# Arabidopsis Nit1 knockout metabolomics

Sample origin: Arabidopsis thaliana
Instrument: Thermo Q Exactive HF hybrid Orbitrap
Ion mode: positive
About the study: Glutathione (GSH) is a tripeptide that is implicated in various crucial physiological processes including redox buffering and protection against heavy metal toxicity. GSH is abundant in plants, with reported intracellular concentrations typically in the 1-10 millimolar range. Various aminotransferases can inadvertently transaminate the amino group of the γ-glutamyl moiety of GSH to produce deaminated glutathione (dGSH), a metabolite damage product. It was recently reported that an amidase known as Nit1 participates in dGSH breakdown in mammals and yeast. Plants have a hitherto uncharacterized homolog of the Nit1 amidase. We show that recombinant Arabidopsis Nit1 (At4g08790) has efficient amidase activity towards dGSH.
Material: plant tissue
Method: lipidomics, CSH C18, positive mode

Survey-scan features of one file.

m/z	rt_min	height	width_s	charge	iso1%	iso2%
191.9155	9.29	2.6e6	4	-	-	-
151.0756	9.29	2.4e6	3	-	-	-
788.5835	9.29	1.3e6	6	1	50	-
679.6188	9.29	1.1e6	4	-	-	-
489.3735	9.29	8.6e5	3	-	-	-
463.3578	9.29	7.5e5	3	-	-	-
793.6627	9.29	6.9e5	2	-	-	-
760.8527	9.30	1.1e6	3	-	-	-
421.3105	9.30	9.1e5	3	-	-	-
557.4360	9.30	8.2e5	3	-	-	-
273.2580	9.30	8.1e5	2	-	-	-
741.3786	9.30	6.7e5	3	-	-	-
341.3209	9.30	5.9e5	4	-	-	-
191.1069	9.30	5.4e5	3	-	-	-
899.7114	9.30	5.0e6	5	1	64	26
874.6983	9.30	1.2e6	5	-	-	-
964.8425	9.30	1.1e6	4	1	81	22
599.4833	9.30	9.1e5	3	1	36	-
767.5481	9.30	7.3e5	4	-	-	-
793.2665	9.30	6.1e5	4	-	-	-
794.6821	9.31	1.1e6	5	1	58	-
543.4933	9.31	8.2e5	6	-	-	-
741.3530	9.31	6.7e5	3	-	-	-
214.0743	9.32	6.2e5	10	-	-	-
395.3679	9.32	5.8e5	5	-	-	-
214.1004	9.32	9.2e5	8	-	-	-
680.6277	9.32	5.7e5	5	-	-	-
873.6955	9.33	2.1e6	5	-	-	-
786.7495	9.34	2.7e6	4	1	49	18
706.6512	9.35	3.1e6	8	1	58	13
880.7194	9.35	2.1e6	3	1	67	22
656.5989	9.35	5.8e5	4	1	54	-
214.1021	9.38	1.2e6	11	-	-	-
233.1124	9.38	5.5e5	8	-	-	-
413.2668	9.43	3.8e6	9	1	28	5
324.2174	9.43	2.4e6	12	1	21	-
209.0812	9.43	1.7e6	3	1	10	-
644.5987	9.43	1.3e6	4	1	45	11
994.8599	9.43	1.2e6	10	1	69	-
999.8155	9.43	1.0e6	5	1	67	26
